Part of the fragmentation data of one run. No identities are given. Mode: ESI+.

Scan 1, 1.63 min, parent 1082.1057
118.0675	8
143.0715	18
144.0813	100
144.1854	6
145.0841	19
161.1067	100
162.1114	28
758.6672	7
904.6545	11
987.8172	8

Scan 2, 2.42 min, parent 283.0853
123.0737	12
125.9852	12
133.1037	12
136.0611	100
152.9462	12
173.0758	11
177.1630	18
198.9402	11
234.9336	13
237.8803	12

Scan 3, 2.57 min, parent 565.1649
112.0565	15
133.0646	12
136.0614	100
137.0603	28
214.9930	14
216.0853	24
332.0782	22
377.9024	14
413.0981	14
424.3907	11

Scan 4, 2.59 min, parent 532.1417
112.0511	100
153.0002	13
201.0931	11
207.0762	11
235.9624	13
315.1580	12
388.8555	12
403.8512	11
447.9041	14
450.8192	14

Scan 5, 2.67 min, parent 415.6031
112.0499	100
136.0616	14
187.0642	14
192.0757	18
216.0914	34
263.9838	15
299.0268	15
332.0748	14
396.6692	15
401.2325	15

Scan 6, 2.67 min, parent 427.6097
112.0508	53
125.0666	17
136.0611	100
172.1111	15
196.0735	16
214.0052	15
216.0872	33
332.0741	32
353.9004	16
413.2200	17

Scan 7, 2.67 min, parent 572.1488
79.9207	9
109.0477	8
127.0495	15
135.0371	8
152.0560	100
153.0584	33
161.0624	9
323.0731	9
387.1078	8
522.2946	9

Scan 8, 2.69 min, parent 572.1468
110.0371	9
134.0366	8
136.0599	9
152.0571	100
153.0590	20
153.0842	8
207.0802	11
267.1200	9
385.4301	8
476.8078	9

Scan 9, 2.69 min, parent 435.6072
112.0503	30
136.0613	100
152.0562	80
192.0761	12
216.0845	12
291.0622	10
332.0744	13
333.2238	12
392.8498	10
427.9287	12

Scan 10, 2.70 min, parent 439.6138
112.0441	9
136.0620	100
137.0652	14
207.0751	9
216.0857	36
217.0927	24
278.6918	9
322.1071	9
332.0720	16
389.4295	9

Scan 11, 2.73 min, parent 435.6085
129.1004	16
132.1021	17
136.0612	100
216.0870	25
217.0961	30
231.0996	17
326.1992	16
345.1886	16
363.8678	16
388.8123	17

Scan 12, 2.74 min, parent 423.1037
112.0499	95
136.0618	100
147.1107	21
155.0787	21
197.0275	22
216.0881	36
267.1481	21
300.1977	29
307.6708	21
340.1724	24

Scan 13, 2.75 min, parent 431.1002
106.0488	19
112.0500	66
113.0475	27
136.0627	23
152.0549	100
216.0829	29
310.1648	22
332.2068	20
369.6764	21
385.0769	28

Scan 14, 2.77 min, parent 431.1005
110.0757	17
112.0509	100
130.1085	17
136.0626	18
152.0565	33
216.0860	16
244.1242	16
265.0844	19
328.3770	16
428.9048	16

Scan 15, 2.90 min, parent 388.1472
110.0684	22
129.1014	28
149.0361	17
162.0616	17
167.1167	16
185.1231	17
225.0888	19
252.1050	18
271.1087	17
388.1471	100

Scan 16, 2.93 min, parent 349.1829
104.0540	13
116.0672	10
138.0649	10
143.0807	11
187.0939	10
237.1228	11
257.0904	10
300.1186	12
334.1651	15
349.1801	100

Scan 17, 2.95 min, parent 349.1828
91.0526	12
144.0659	13
159.0907	15
185.0904	12
227.0515	11
238.0828	12
292.1595	12
293.2354	12
342.2125	12
349.1814	100

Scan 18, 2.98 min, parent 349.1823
115.0851	19
117.0598	20
127.0282	16
130.0857	17
143.0859	15
158.0983	16
213.0600	15
215.1216	15
289.8884	19
349.1788	100

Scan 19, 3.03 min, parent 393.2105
98.0609	16
112.0861	18
127.0866	18
130.0540	18
130.9179	18
136.0404	20
139.0318	17
266.8565	18
306.9874	19
393.2070	100

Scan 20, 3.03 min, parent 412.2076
102.0580	17
132.1046	15
184.0748	100
201.1640	18
240.1079	17
254.1473	14
322.1391	14
391.2065	14
395.3900	20
410.2149	17

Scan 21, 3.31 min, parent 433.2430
120.0811	78
126.0576	26
169.1332	100
170.1352	64
187.1011	23
189.1221	49
197.1274	78
198.1293	30
217.1321	50
245.1294	79

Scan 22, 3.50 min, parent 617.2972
406.1473	38
455.5351	35
456.2192	38
486.2299	56
507.2010	42
507.7786	45
508.7751	35
509.7451	44
582.2222	41
617.3008	100

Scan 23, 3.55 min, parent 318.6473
104.0582	30
110.0707	62
111.0772	22
120.0813	100
148.0902	22
156.0784	69
198.1049	21
220.0997	20
276.7120	21
306.1580	40

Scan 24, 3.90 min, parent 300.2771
140.1433	100
141.1456	21
171.1254	20
186.9234	23
189.0453	22
212.0617	17
234.9304	21
257.2497	19
263.7292	19
296.1838	17

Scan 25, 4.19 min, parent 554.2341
111.0477	14
137.0604	25
173.0245	15
231.1761	19
249.1862	66
277.1797	100
278.1834	19
351.2188	47
352.2208	21
369.2303	22

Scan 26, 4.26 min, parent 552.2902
101.9515	10
129.1003	13
184.0738	100
185.0746	10
202.0881	11
283.1481	11
372.8213	11
379.1731	11
431.0673	11
497.2022	11

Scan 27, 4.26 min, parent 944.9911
104.0602	33
360.1502	42
408.8264	42
470.7562	43
515.1696	37
594.8450	34
705.1727	34
904.9190	42
943.4863	39
944.9853	100

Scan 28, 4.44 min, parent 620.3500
136.0729	16
184.0724	100
185.0772	17
211.0894	16
249.0337	18
253.1078	19
296.2117	17
415.1927	18
456.3853	20
512.2964	20

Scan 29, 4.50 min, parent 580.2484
162.1377	17
189.1250	21
191.1062	17
211.1386	17
303.1952	100
304.1990	23
377.2334	17
397.8475	20
445.2303	18
533.9111	17

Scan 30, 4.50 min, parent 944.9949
120.0786	74
139.0536	81
199.1566	88
315.1127	69
381.1909	72
487.2151	100
496.3196	72
632.3757	82
684.0047	79
831.7250	85

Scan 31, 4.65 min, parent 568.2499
111.0445	10
137.0600	20
231.1753	9
249.1860	17
277.1803	100
278.1823	26
351.2159	44
352.2204	10
383.2415	16
566.2920	7

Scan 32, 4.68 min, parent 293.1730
107.0839	100
113.9856	68
175.0960	72
185.1313	60
187.0981	63
201.0540	59
222.1359	85
231.1429	75
233.0845	60
244.1343	97

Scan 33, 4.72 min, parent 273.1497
108.0897	81
113.9876	100
133.0993	68
156.0781	83
158.0710	70
173.0733	71
188.9772	69
226.1237	95
240.1543	68
244.1325	69

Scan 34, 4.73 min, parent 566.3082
139.0795	12
173.0236	10
184.0730	100
185.0750	18
277.1787	35
279.0774	11
351.2177	16
381.4008	12
421.7553	11
431.1748	16

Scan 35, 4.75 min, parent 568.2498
184.0735	35
249.1907	17
250.1938	20
277.1796	100
278.1837	18
281.1290	17
295.1814	17
351.2142	35
353.2242	19
431.1890	40

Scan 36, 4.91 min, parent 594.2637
104.1049	35
239.1833	22
285.1787	21
303.1927	100
304.1972	57
377.2257	62
378.2365	20
379.2311	19
390.2231	17
409.2598	25

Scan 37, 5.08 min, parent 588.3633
107.9636	10
184.0746	100
290.2208	9
343.1562	10
375.8863	11
383.9000	10
404.2975	11
405.3051	10
406.2948	8
498.8366	8

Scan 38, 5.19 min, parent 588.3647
151.1084	17
153.0202	13
184.0749	100
225.1695	15
243.0961	13
317.2111	16
378.4565	13
463.8257	14
480.9930	13
535.6922	15

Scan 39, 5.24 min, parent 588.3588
184.0724	100
185.0692	18
186.0777	17
192.1143	17
215.1482	16
251.1204	16
287.0732	19
432.8835	16
484.2768	18
585.3171	16

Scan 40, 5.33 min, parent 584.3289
66.0735	11
111.9747	9
125.0089	10
157.0993	11
170.0679	11
172.1166	11
184.0720	100
267.1495	10
289.2184	10
332.1242	11

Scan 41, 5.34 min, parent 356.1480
147.0296	38
156.0368	55
194.0959	25
219.0495	20
228.0551	38
237.0611	21
275.1235	100
311.0645	21
313.1487	26
356.1474	25

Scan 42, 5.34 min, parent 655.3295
99.0448	53
119.0846	53
121.1003	41
127.0378	51
161.1291	52
171.0750	43
229.1941	44
239.1779	100
331.2278	98
332.2308	44

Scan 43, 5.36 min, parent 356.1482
147.0307	24
156.0368	45
158.9952	50
194.0951	33
228.0559	27
237.0636	28
275.1218	100
293.0555	24
313.1454	23
356.1476	78

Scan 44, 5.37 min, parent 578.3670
104.1095	21
132.1007	31
184.0730	42
301.0919	19
403.0406	20
424.4242	22
523.2474	23
560.3557	100
561.3518	47
578.3695	77

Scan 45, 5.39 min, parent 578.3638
104.1055	39
132.1029	36
178.1043	18
354.2377	10
406.4719	10
560.3583	37
561.3536	21
562.3677	17
576.3512	9
578.3676	100

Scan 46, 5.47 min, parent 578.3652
104.1060	41
132.1010	33
184.0747	11
249.1248	11
364.7841	11
560.3611	66
561.3622	38
561.4302	11
576.3566	34
578.3699	100

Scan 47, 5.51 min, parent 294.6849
123.0828	10
125.0005	16
139.1099	10
140.9988	10
146.1013	10
149.0952	13
179.1420	46
184.0731	100
187.1432	10
269.0816	10

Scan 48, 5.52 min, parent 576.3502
104.1074	33
121.0641	17
179.1128	29
184.1281	16
303.8504	15
360.8871	16
387.1589	19
538.8705	14
561.3557	16
576.3513	100

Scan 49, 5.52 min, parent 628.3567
285.2422	27
286.2589	19
406.2964	18
427.2836	24
445.2921	100
446.2945	26
507.2459	18
523.5191	19
569.2854	35
628.3532	21

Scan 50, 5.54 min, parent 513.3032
121.0991	20
129.0676	15
161.1316	23
179.1447	17
184.0721	100
231.1756	16
259.2040	19
268.1324	18
295.2191	19
312.0888	16

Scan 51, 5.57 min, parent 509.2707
122.0734	6
207.1066	7
213.0426	7
263.1147	7
284.9894	6
295.1541	7
339.8828	7
391.2419	7
405.2248	8
509.2701	100

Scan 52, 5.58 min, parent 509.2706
199.1003	16
204.1386	14
220.9340	14
237.1044	19
241.0276	14
261.1041	15
327.0834	16
336.8625	15
503.2240	16
509.2686	100

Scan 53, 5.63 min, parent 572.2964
117.0694	37
119.0829	30
143.0829	24
145.1025	33
169.1065	28
173.0224	29
229.1924	28
387.2904	100
388.2945	49
389.2952	25

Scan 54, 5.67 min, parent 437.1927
97.0310	7
156.0359	7
184.0769	6
275.1386	7
303.1206	8
307.8566	7
318.9825	9
327.0408	7
362.3671	7
437.1942	100

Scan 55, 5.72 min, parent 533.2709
131.0821	2
194.1004	2
195.1304	2
203.0524	2
275.1238	8
276.1300	3
286.2458	4
371.2106	3
401.7477	2
533.2720	100

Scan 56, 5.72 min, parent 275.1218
97.0269	26
98.9746	21
119.0163	24
119.0889	19
121.1015	19
131.0015	100
147.0308	56
149.0108	65
156.0353	54
203.0195	29

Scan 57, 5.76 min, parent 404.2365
139.0348	18
184.0728	100
194.1111	17
202.0640	57
271.1126	17
290.0750	27
317.6755	18
324.0475	17
345.1756	18
394.9391	19

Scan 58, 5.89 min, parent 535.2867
104.1065	19
105.1105	3
147.0772	3
178.1015	4
255.1034	4
259.1370	3
376.0564	3
389.1902	4
517.2790	3
535.2885	100

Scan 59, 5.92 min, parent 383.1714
130.9999	61
147.0293	38
156.0361	45
158.9993	31
221.1188	45
228.0580	72
237.0680	47
302.1453	100
367.1965	37
383.1699	52

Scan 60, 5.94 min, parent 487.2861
156.0423	4
160.0210	3
198.0534	4
216.0643	3
235.2054	3
266.0898	4
331.3047	3
346.0044	4
439.1288	3
487.2867	100

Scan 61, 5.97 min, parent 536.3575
104.1058	39
106.1106	15
132.1031	24
191.0678	15
308.2234	15
337.2723	18
421.1754	16
469.1906	17
506.4980	16
536.3508	100

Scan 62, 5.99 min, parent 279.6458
112.9885	42
124.9995	27
149.0315	22
176.0553	23
180.9502	22
181.0225	36
184.0698	100
196.0683	21
210.9666	31
240.1004	48

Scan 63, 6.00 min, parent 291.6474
104.1063	31
124.9985	42
136.9306	31
162.9477	23
166.0618	28
180.9581	17
181.0271	36
184.0713	100
240.0990	56
241.1018	28

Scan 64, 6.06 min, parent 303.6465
104.1100	37
124.9971	42
165.0267	36
166.0624	37
184.0731	100
210.9681	34
212.2108	60
212.2371	64
213.2374	34
240.1009	43

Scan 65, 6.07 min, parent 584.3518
104.1053	7
171.0309	5
184.0746	17
304.1420	4
367.1933	6
425.2635	6
481.2549	9
525.2820	100
526.2851	32
527.2975	7

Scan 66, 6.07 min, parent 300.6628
93.0711	29
104.1059	100
105.0675	29
112.9898	51
125.0022	29
132.1016	47
178.1056	28
184.0723	48
198.9787	40
234.1316	46

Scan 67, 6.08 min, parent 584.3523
104.1054	6
184.0740	15
367.1945	6
425.2637	7
481.2594	7
482.2589	4
525.2832	100
526.2834	21
527.2922	8

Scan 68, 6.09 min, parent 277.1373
97.0318	26
98.9742	32
109.0275	26
119.0155	28
121.1015	25
131.0003	100
142.9981	22
156.0356	60
193.1172	20
203.0186	25

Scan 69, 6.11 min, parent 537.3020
104.1073	14
184.0756	8
209.0793	8
211.1535	10
265.1984	10
338.1065	8
371.2597	9
413.0269	9
535.2697	8
537.3019	100

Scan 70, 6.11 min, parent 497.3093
168.0833	13
184.0726	100
185.0784	13
233.2292	14
285.0002	13
335.2510	20
342.1549	15
343.2822	14
407.6893	13
495.2438	16

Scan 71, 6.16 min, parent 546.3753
184.0726	100
185.0752	8
363.2842	5
364.2906	5
457.1972	5
546.3757	34

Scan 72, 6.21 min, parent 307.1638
104.1062	42
112.9930	36
124.9992	42
136.9321	55
154.9407	38
162.9496	56
172.9544	46
184.0732	100
198.9653	47
222.9980	35

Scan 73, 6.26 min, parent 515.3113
104.1069	47
226.0783	9
251.1612	10
309.9830	9
346.4191	10
369.2982	9
459.2462	100
460.2540	11
463.2259	12
478.3259	11

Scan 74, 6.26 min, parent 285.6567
104.1059	52
112.9883	94
181.0289	37
184.0711	100
224.0945	46
236.9820	42
241.9525	40
244.9209	47
268.3117	40
283.1515	38

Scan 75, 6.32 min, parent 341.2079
93.0729	99
117.0663	95
121.1034	100
132.0954	69
159.1119	81
160.1065	76
162.0108	73
166.0245	76
169.0957	75
215.0953	93

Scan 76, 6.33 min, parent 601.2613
119.0822	7
283.1880	7
332.2614	10
341.2067	12
352.1615	7
392.7153	8
445.2687	12
482.3502	9
486.1566	7
601.2578	100

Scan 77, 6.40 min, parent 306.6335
124.9986	55
136.9314	100
154.9404	39
172.9506	37
184.0733	85
185.0807	32
192.9542	55
210.9668	61
228.9766	43
240.1016	83

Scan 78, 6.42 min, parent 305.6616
104.1057	44
124.9987	71
136.9304	37
154.9383	61
162.9454	40
184.0722	54
198.9685	43
210.9659	62
240.1003	100
296.0573	39

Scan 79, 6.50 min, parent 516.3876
104.1072	23
105.1106	12
122.0580	12
132.1017	13
140.0669	23
143.0032	12
365.2904	13
407.0104	13
493.0406	14
516.3901	100

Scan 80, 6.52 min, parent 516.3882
104.1076	27
107.0907	17
132.1038	40
140.0694	26
226.9200	20
263.0957	18
295.1510	21
301.1749	17
313.2821	17
516.3864	100

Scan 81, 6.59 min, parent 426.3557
124.0828	23
144.1000	47
145.1024	41
185.0719	24
227.0551	22
247.2362	22
263.1474	25
336.1841	23
389.2678	24
426.3536	100

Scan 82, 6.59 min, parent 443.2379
168.9357	18
179.1450	20
287.0901	18
288.0688	16
341.2385	19
356.1847	17
363.0456	18
412.2304	17
425.2464	18
443.2373	100

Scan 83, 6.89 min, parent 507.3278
177.0919	15
179.1876	19
214.9178	17
290.1026	15
293.8705	15
299.1925	21
386.9598	15
445.2939	17
449.2966	16
507.3289	100

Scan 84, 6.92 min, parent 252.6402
102.9231	23
112.9877	13
118.9203	80
136.9310	100
154.9402	85
172.9520	53
174.9460	33
192.9557	24
195.9427	14
237.1597	14

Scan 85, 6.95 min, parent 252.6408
118.9206	69
132.9869	16
136.9306	100
142.0382	16
154.9409	75
170.9540	16
172.9526	53
179.9743	15
193.9727	22
198.0881	15

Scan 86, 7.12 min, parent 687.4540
127.1498	18
181.0923	18
194.1172	21
309.9523	19
346.9017	21
355.2239	100
356.2335	74
378.1633	18
438.5129	26
684.4645	19

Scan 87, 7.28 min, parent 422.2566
131.0026	16
221.1189	100
313.8530	10
361.2751	13
363.2010	12
367.1946	19
385.2677	12
403.2817	28
404.2874	23
422.2595	14

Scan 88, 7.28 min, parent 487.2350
107.9719	9
131.0000	7
216.9736	7
265.2175	7
338.1244	8
355.2049	7
367.1946	100
368.1928	19
385.2028	8
472.3296	7

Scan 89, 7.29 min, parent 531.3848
109.0624	8
123.0849	8
127.1116	8
227.1270	9
289.1777	8
334.9955	9
367.1895	8
455.2894	8
529.3669	10
531.3859	100

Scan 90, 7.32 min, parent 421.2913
122.1020	17
123.0870	16
294.7030	18
309.1216	16
332.1903	24
361.2386	16
367.2038	21
403.2797	100
404.2843	32
407.8531	16

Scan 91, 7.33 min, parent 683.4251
128.1095	5
184.0719	11
279.1138	7
351.2641	6
353.2079	100
353.2763	6
354.2109	29
355.2148	9
402.2751	5
683.4321	7

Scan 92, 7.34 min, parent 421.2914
111.0081	14
126.0034	14
240.1331	15
251.1238	13
319.1677	15
324.9068	15
335.1890	15
403.2812	100
404.2846	44
406.2880	15

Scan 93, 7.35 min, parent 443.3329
139.0093	15
184.0771	14
196.9807	17
198.9716	14
248.1336	14
261.1177	15
308.8983	14
366.6953	14
414.8610	15
443.3315	100

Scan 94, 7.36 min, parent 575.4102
172.9872	18
197.0897	18
210.9713	17
263.2413	17
293.9047	21
403.2651	15
413.1077	17
420.3227	21
529.3510	23
575.4134	100

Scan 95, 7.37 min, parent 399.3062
124.9423	13
127.1139	11
189.1282	13
203.0205	14
224.9372	12
237.2186	14
281.1698	18
321.2120	15
386.2402	12
399.3089	100

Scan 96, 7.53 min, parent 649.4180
113.0975	39
244.1207	34
347.1966	47
393.2554	32
399.2452	35
521.3210	37
561.2877	33
575.3190	61
591.3409	61
635.3373	100

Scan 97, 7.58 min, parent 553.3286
121.0656	59
149.0613	100
169.1010	66
196.1275	52
209.1323	56
211.1465	89
221.1324	60
223.1451	62
289.1976	56
319.2059	52

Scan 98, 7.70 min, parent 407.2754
117.0686	11
175.1505	10
184.0687	11
217.0995	11
240.9104	11
259.1400	12
281.1747	33
295.1526	50
341.2382	10
407.2747	100

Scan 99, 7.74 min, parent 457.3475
178.0144	10
189.1441	11
194.0945	9
225.9495	8
314.2124	12
314.9784	10
331.2160	10
395.2521	12
397.1887	9
457.3442	100

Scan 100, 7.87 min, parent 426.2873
135.0393	59
171.1072	61
184.0745	100
231.0815	56
293.1195	70
293.1876	66
343.1922	84
387.2836	65
389.1602	65
407.3664	69

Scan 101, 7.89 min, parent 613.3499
121.0989	45
167.1074	44
196.1253	40
211.1458	80
213.1633	45
225.1634	80
319.2050	57
383.1941	40
553.3258	100
554.3380	48

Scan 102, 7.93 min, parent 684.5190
144.0999	6
177.1650	6
253.2154	6
262.9276	7
297.2062	6
333.2272	6
357.2516	7
681.4207	19
682.4146	12
684.5153	100

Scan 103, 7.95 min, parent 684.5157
144.1056	17
177.1184	13
297.2039	49
298.2067	14
331.1784	12
386.2672	18
681.4343	12
682.4065	12
682.4472	12
684.5188	100

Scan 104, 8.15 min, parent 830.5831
158.9605	11
184.0737	100
185.0829	11
277.1758	12
515.2648	13
527.3212	9
810.5435	10
817.5867	10
828.5716	18
830.5869	35

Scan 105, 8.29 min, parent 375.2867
119.0885	16
123.0791	21
124.0805	16
175.1559	16
179.1429	100
295.1946	15
313.2031	25
319.2288	15
331.2195	27
375.2884	17

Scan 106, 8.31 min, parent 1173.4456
587.2285	100
587.3047	4
588.2336	37
589.2341	12

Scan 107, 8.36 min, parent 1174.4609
135.0601	14
408.3230	17
419.2774	18
587.2269	100
588.2303	48
589.2287	13
640.4175	13
907.5178	13
1085.3030	17
1085.4030	16

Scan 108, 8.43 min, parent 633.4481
119.0842	35
155.0676	47
161.1324	38
239.1813	37
257.1882	39
286.2272	42
331.2245	52
359.2553	88
615.4351	35
633.4418	100

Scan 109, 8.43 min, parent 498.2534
133.0992	41
145.0486	24
266.1188	58
313.1457	59
331.1548	28
341.1775	88
347.1427	83
361.1614	100
361.6552	32
498.2555	50

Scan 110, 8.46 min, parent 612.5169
137.1336	9
144.1026	7
195.1725	12
239.2341	8
257.2520	8
275.2653	6
297.2054	35
298.2060	6
610.5046	7
612.5213	100

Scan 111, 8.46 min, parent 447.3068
165.0394	18
184.0684	15
361.2793	32
383.2564	26
384.2538	14
385.2704	26
415.2839	49
417.3089	24
445.3017	22
447.3074	100

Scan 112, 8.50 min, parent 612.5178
177.1638	10
181.0784	10
199.1565	12
232.1176	10
267.1589	12
297.2065	47
349.2064	14
377.2108	11
610.5079	15
612.5200	100

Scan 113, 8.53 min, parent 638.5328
99.0427	9
135.1226	10
177.1641	10
226.9524	16
279.0995	10
297.2095	34
381.2953	10
507.7743	9
509.3226	11
638.5329	100

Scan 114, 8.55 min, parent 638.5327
149.1308	15
169.1035	14
187.1485	15
232.9095	14
244.2173	15
262.9306	18
296.1942	15
297.2057	39
298.2097	13
638.5349	100

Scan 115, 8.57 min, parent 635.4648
119.0844	25
121.1027	39
159.1132	28
201.1618	54
241.1951	52
259.2044	30
265.1926	37
297.2071	25
333.2437	100
635.4671	25

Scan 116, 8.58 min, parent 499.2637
119.0840	14
145.0510	26
182.0599	13
226.9487	15
315.1585	28
333.2394	21
341.1791	100
348.1544	13
348.6505	16
361.1542	14

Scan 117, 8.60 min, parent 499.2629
107.0803	16
220.0559	16
315.1680	31
317.1685	18
333.2434	17
341.1772	100
352.1767	16
361.1514	17
362.6812	17
499.2668	33

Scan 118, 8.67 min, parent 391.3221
95.0842	24
123.0793	77
133.1010	18
137.1008	18
179.1437	100
180.1422	30
223.0956	21
303.2224	20
335.2585	62
391.3178	63

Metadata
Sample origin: Acropora yongei
MS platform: maXis
Study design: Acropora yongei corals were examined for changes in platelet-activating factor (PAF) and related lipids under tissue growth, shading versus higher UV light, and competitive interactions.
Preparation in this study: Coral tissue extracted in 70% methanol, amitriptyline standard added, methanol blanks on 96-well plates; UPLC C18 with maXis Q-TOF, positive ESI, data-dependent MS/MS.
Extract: 70% methanol
Material: coral tissue extract
Method: C18 UPLC, positive ESI, maXis Q-TOF
Dataset: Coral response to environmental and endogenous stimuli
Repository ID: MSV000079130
